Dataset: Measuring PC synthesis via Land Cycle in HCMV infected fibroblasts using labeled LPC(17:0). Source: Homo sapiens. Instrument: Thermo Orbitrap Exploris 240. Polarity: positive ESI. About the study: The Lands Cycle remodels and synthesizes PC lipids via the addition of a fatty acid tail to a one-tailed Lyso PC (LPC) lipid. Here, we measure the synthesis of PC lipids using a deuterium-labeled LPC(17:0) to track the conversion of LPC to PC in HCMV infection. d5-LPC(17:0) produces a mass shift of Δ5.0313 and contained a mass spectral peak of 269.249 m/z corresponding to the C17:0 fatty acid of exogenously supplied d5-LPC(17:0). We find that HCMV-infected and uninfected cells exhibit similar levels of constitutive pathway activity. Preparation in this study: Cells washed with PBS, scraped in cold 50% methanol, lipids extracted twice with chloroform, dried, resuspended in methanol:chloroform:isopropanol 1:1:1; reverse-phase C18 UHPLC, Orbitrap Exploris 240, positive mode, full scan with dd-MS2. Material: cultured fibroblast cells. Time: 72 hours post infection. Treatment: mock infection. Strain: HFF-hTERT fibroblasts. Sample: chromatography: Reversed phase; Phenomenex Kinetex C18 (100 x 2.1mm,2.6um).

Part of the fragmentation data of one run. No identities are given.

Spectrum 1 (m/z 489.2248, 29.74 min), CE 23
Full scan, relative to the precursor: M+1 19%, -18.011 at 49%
66.8828 5%, 75.9899 5%, 107.9854 5%, 489.2253 100%

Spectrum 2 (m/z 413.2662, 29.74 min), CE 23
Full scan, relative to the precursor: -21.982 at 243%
50.9527 11%, 88.9783 11%, 100.9895 12%, 123.8558 10%, 126.1414 11%, 218.2184 14%, 228.9687 48%, 247.2344 11%, 248.8995 11%, 317.8790 11%, 335.7952 11%, 409.4481 12%, 413.2660 100%

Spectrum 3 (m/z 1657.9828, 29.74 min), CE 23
151.9533 25%, 157.9823 25%, 171.1830 20%, 228.9659 100%, 313.1492 23%, 371.4045 22%, 436.6294 20%, 451.2454 23%, 478.8411 22%, 490.6856 19%, 542.8625 21%, 673.9042 21%, 712.2112 21%, 876.2872 22%, 1073.4564 25%, 1424.3859 24%

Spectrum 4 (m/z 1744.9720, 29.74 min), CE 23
153.0276 85%, 157.7126 78%, 158.5038 77%, 176.3790 86%, 394.5760 85%, 792.7689 83%, 942.9147 91%, 1204.8168 80%, 1314.6719 100%

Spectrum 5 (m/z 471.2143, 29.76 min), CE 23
222.1743 15%, 228.9661 22%, 312.9317 15%, 397.8176 16%, 471.2149 100%

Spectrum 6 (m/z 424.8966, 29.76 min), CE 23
173.9989 100%

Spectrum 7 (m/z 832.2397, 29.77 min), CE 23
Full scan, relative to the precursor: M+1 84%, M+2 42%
171.2078 9%, 221.0838 10%, 239.0950 18%, 281.0513 16%, 299.0617 23%, 355.0698 100%, 359.8074 8%, 386.8585 10%, 415.0335 13%, 418.9974 9%, 429.0885 17%, 489.0583 8%

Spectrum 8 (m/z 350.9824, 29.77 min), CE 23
90.9768 82%, 109.1026 82%, 122.0197 73%, 218.1951 79%, 228.9703 76%, 256.3056 73%, 282.9037 100%, 335.7981 67%

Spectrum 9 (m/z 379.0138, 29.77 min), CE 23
59.9257 71%, 83.0084 61%, 92.1122 79%, 99.8644 74%, 228.9633 100%, 264.0906 64%, 327.4051 81%

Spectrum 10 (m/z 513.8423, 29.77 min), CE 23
88.9785 58%, 153.9919 57%, 202.0894 100%, 261.8273 58%

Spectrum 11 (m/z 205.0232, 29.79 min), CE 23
51.9318 10%, 63.0587 11%, 65.9584 11%, 84.0894 11%, 117.1295 11%, 205.0230 100%

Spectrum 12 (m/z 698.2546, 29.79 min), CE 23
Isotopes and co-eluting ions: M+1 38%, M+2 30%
133.6184 57%, 163.0223 50%, 184.6467 52%, 201.6796 62%, 202.0894 100%, 258.8715 55%, 317.4168 63%

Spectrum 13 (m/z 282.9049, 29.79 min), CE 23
53.9666 93%, 63.1736 88%, 68.7091 100%, 72.5446 93%, 104.9500 96%, 121.5919 91%, 149.5227 88%, 155.6754 96%, 178.7076 97%

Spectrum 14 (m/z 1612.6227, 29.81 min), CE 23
156.4877 66%, 172.7147 62%, 202.0893 100%, 203.1344 65%, 215.7316 63%, 220.6401 70%, 263.2406 71%, 435.5689 50%, 557.5141 57%, 567.2514 57%, 624.3835 68%, 675.0833 62%, 814.3837 65%

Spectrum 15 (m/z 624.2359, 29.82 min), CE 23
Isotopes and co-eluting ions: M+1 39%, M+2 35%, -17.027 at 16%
202.0895 100%, 203.1003 47%, 204.0078 48%, 224.7716 50%, 486.9799 49%, 487.2254 48%, 529.0494 58%

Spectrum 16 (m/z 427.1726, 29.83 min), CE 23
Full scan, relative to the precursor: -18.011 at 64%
92.9834 16%, 95.9423 21%, 95.9689 17%, 125.9926 15%, 174.0495 16%, 193.8638 15%, 329.9359 16%, 349.8177 15%, 427.1721 100%

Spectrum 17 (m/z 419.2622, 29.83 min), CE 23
60.0273 90%, 93.1208 100%, 137.8373 100%, 152.9296 95%, 234.1507 87%, 254.2196 100%

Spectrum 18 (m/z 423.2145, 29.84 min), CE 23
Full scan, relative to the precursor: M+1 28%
192.7698 6%, 262.1374 6%, 330.3975 6%, 372.9845 6%, 423.2140 100%

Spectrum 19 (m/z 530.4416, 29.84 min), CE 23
127.0116 98%, 388.9327 94%, 390.7726 87%, 470.8933 100%

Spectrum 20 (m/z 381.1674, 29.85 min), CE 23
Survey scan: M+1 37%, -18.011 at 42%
86.9919 7%, 88.9782 7%, 185.1028 5%, 339.9055 6%, 381.1672 100%

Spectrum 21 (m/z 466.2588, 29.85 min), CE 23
50.1283 99%, 61.2283 99%, 71.1416 86%, 121.2826 82%, 130.4301 100%, 291.3210 95%, 442.7562 79%

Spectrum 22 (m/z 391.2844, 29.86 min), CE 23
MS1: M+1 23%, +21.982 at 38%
88.9782 100%, 175.0374 75%, 210.1721 77%, 267.1164 80%, 304.2673 90%

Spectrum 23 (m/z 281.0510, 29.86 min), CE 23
60.9711 30%, 80.9728 27%, 114.1541 29%, 281.0515 100%

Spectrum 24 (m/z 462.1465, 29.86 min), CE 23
57.0642 97%, 108.1137 95%, 141.9910 84%, 157.1704 85%, 210.9977 95%, 227.2390 95%, 258.8999 100%, 272.7891 91%

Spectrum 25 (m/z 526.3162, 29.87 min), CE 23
57.4053 56%, 68.1283 54%, 76.5571 56%, 142.1917 56%, 171.3846 55%, 202.0894 100%, 382.1985 57%, 459.9787 57%

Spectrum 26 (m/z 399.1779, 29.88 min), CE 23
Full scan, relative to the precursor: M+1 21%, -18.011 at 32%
75.9169 2%, 77.1058 2%, 98.8838 2%, 243.2095 2%, 246.1570 2%, 246.7671 2%, 382.3894 2%, 399.1776 100%

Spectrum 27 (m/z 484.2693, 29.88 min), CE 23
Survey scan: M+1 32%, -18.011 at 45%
58.0663 31%, 110.1376 27%, 126.0161 25%, 169.1195 34%, 312.6633 26%, 403.0677 30%, 484.2748 100%

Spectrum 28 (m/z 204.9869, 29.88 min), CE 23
88.9782 33%, 140.0187 12%, 204.9868 100%

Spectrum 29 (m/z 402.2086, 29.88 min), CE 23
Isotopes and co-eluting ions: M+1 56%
63.1814 81%, 64.4791 80%, 65.3882 88%, 65.5191 86%, 72.3089 100%, 78.4631 88%, 111.0090 79%, 118.3779 81%, 122.1255 94%, 176.5511 79%

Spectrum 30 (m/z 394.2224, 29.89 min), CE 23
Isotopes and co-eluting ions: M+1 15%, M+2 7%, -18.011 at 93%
88.9783 58%, 202.0895 100%, 354.7322 44%

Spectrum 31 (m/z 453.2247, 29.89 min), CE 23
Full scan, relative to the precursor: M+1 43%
72.0902 19%, 122.8566 21%, 122.8627 23%, 189.0752 21%, 453.2234 100%

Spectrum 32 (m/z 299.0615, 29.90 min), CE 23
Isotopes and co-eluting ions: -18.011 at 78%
163.0567 37%, 202.0895 70%, 225.1273 100%

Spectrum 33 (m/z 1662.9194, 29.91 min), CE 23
166.1402 91%, 202.6891 100%, 236.4278 82%, 423.5865 84%, 453.6695 91%, 523.2153 81%, 570.8652 90%, 786.8102 88%, 1643.6478 100%

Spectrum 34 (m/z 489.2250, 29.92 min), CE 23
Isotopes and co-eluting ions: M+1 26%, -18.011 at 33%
138.1580 5%, 228.9624 8%, 237.1790 5%, 265.8310 5%, 489.2249 100%

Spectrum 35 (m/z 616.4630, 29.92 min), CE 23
88.9781 63%, 122.8844 46%, 162.8533 53%, 182.0347 49%, 202.0895 100%, 381.2227 48%, 589.1193 50%

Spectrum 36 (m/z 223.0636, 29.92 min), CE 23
82.8828 19%, 112.8914 20%, 187.1502 18%, 223.0635 100%

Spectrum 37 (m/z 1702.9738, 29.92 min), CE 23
202.0777 100%, 213.8338 21%, 230.1603 22%, 435.3885 20%, 555.2361 19%, 564.4940 20%, 613.3386 21%, 646.1711 21%, 1210.3678 23%

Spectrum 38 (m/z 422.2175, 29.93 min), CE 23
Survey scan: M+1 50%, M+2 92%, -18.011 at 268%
58.9677 16%, 88.9783 22%, 202.0779 100%, 228.9707 27%, 395.3059 17%

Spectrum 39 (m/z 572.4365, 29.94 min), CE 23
75.0302 21%, 144.8839 22%, 146.0301 19%, 202.0780 100%, 203.0818 23%, 231.2608 17%, 252.2382 22%, 439.7123 18%, 572.4355 19%

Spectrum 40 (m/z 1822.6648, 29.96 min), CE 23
202.0778 100%, 203.0821 27%, 297.4284 18%, 375.5918 20%, 400.8183 19%, 644.7066 23%, 1019.2618 18%

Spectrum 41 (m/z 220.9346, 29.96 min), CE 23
59.0774 16%, 84.0284 15%, 90.9769 48%, 202.0783 100%

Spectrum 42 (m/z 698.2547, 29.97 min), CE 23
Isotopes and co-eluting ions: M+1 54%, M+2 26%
147.1388 44%, 152.0078 52%, 189.7713 52%, 202.0895 100%, 215.2273 55%, 221.0854 65%, 294.8791 47%, 470.7544 55%, 555.2273 49%

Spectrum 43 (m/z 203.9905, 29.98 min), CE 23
71.0962 12%, 147.9601 13%, 203.9904 100%

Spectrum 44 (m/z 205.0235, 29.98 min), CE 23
88.9784 26%, 91.0895 10%, 95.8747 9%, 118.0537 10%, 186.1366 9%, 202.0896 19%, 205.0232 100%

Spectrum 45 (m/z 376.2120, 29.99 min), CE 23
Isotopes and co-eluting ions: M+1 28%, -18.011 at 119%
52.0261 70%, 80.0775 80%, 88.9785 76%, 95.9180 68%, 106.1074 66%, 226.8189 73%, 228.9658 100%, 275.7511 67%

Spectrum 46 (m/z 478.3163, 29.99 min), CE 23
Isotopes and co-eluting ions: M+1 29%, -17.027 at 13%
54.5354 96%, 57.6133 91%, 69.4476 96%, 124.6425 89%, 183.3524 89%, 267.3668 100%, 331.6487 88%, 371.5723 96%, 377.8740 90%, 423.2846 97%, 423.3206 96%

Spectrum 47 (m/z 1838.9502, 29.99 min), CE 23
180.0650 100%, 278.1808 84%, 312.6061 88%, 318.9945 74%, 354.0094 90%, 436.6091 95%, 870.6204 78%, 1215.0487 88%, 1349.3003 84%

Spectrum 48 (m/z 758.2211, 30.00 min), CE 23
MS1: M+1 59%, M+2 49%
149.0450 17%, 166.9780 5%, 202.0892 10%, 221.0849 22%, 225.0432 9%, 239.0956 14%, 281.0506 33%, 295.1031 11%, 299.0614 100%, 310.0838 5%, 341.0183 8%, 355.0688 50%, 359.0282 30%, 415.0358 41%, 429.0882 59%, 503.1065 49%, 592.9000 7%, 598.0499 6%

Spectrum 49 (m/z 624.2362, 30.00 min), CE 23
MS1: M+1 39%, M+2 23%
74.8972 78%, 97.9484 89%, 180.0414 100%, 342.7094 99%
